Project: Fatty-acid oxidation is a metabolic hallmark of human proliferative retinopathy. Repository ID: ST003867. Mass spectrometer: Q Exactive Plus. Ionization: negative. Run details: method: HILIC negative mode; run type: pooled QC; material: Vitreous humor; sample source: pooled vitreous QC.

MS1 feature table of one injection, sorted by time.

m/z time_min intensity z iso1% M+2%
299.099 2.04 7.4e5 - - -
385.062 2.04 2.6e5 - - -
243.056 2.04 2.6e5 - - -
179.070 2.04 2.4e5 - - -
113.027 2.05 6.4e5 - - -
119.039 2.05 4.6e5 - - -
153.188 2.05 2.5e5 - - -
216.036 2.05 1.4e6 1 15 -
113.029 2.05 4.0e5 - - -
119.039 2.05 3.5e5 - - -
79.650 2.05 2.8e5 - - -
265.148 2.05 2.6e5 - - -
161.053 2.05 2.6e5 - - -
325.185 2.05 2.0e5 - - -
221.067 2.06 6.9e5 - - -
298.990 2.06 3.6e5 - - -
264.161 2.06 2.2e5 - - -
311.099 2.06 1.6e5 - - -
88.004 2.06 1.7e5 - - -
157.037 2.07 7.0e5 - - -
75.009 2.07 4.4e5 - - -
133.051 2.07 1.6e5 - - -
142.020 2.08 7.4e5 - - -
275.054 2.08 3.6e5 - - -
115.921 2.08 2.9e5 - - -
143.021 2.08 1.8e5 - - -
84.009 2.08 2.5e5 - - -
110.976 2.09 1.6e5 - - -
293.176 2.09 2.6e5 - - -
125.025 2.09 1.9e6 - - -
212.062 2.09 2.2e5 - - -
141.001 2.09 2.1e5 - - -
228.161 2.10 1.7e5 - - -
103.004 2.10 1.7e5 - - -
100.934 2.10 1.6e6 - - -
194.083 2.10 3.8e5 - - -
137.036 2.10 2.0e5 - - -
76.970 2.11 1.1e6 - - -
119.039 2.11 1.7e5 - - -
94.981 2.12 1.7e6 - - -
255.144 2.12 2.0e5 - - -
72.993 2.12 1.7e5 - - -
179.050 2.14 2.6e5 - - -
212.061 2.14 2.2e5 - - -
100.934 2.15 1.5e6 - - -
214.083 2.15 4.7e5 - - -
100.934 2.16 1.3e6 - - -
212.062 2.16 2.3e5 - - -
138.020 2.16 2.2e5 - - -
137.036 2.17 2.7e5 - - -
83.014 2.18 2.2e5 - - -
256.237 2.19 1.9e5 - - -
212.086 2.19 6.6e5 - - -
153.031 2.20 1.2e6 1 8 -
175.051 2.20 2.8e5 - - -
71.014 2.21 1.9e6 - - -
127.001 2.22 1.0e6 - - -
130.944 2.22 5.7e5 - - -
175.035 2.22 2.9e5 - - -
214.079 2.22 2.8e5 - - -
109.996 2.23 2.9e5 - - -
302.073 2.23 1.7e5 - - -
245.067 2.23 2.1e5 - - -
241.093 2.23 2.0e5 - - -
212.061 2.24 2.0e5 - - -
174.962 2.24 1.6e5 - - -
90.986 2.25 9.1e5 - - -
155.002 2.25 6.6e5 - - -
175.036 2.25 3.1e5 - - -
169.963 2.25 2.0e5 - - -
155.947 2.26 3.3e5 - - -
254.961 2.26 2.8e5 - - -
246.941 2.26 4.7e5 - - -
130.087 2.27 1.0e6 - - -
123.012 2.27 8.9e5 - - -
76.970 2.28 1.8e6 - - -
128.072 2.28 2.8e5 - - -
110.993 2.28 1.8e5 - - -
205.160 2.29 2.2e5 - - -
201.989 2.29 2.7e5 - - -
168.963 2.30 1.4e6 - - -
100.934 2.30 1.1e6 - - -
175.051 2.30 3.2e5 - - -
156.944 2.30 2.2e5 - - -
157.033 2.30 2.5e5 - - -
88.040 2.31 9.3e5 - - -
351.094 2.31 4.5e5 - - -
155.947 2.31 3.3e5 1 18 -
330.999 2.31 2.2e5 - - -
123.012 2.32 8.9e5 - - -
247.041 2.32 5.6e5 - - -
249.038 2.32 2.4e5 - - -
253.021 2.33 1.6e6 - - -
127.001 2.33 1.1e6 - - -
267.036 2.33 7.3e5 - - -
137.025 2.33 1.8e5 - - -
286.047 2.33 1.8e5 - - -
187.973 2.33 9.5e5 - - -
196.995 2.33 5.2e5 - - -
175.036 2.33 3.3e5 - - -
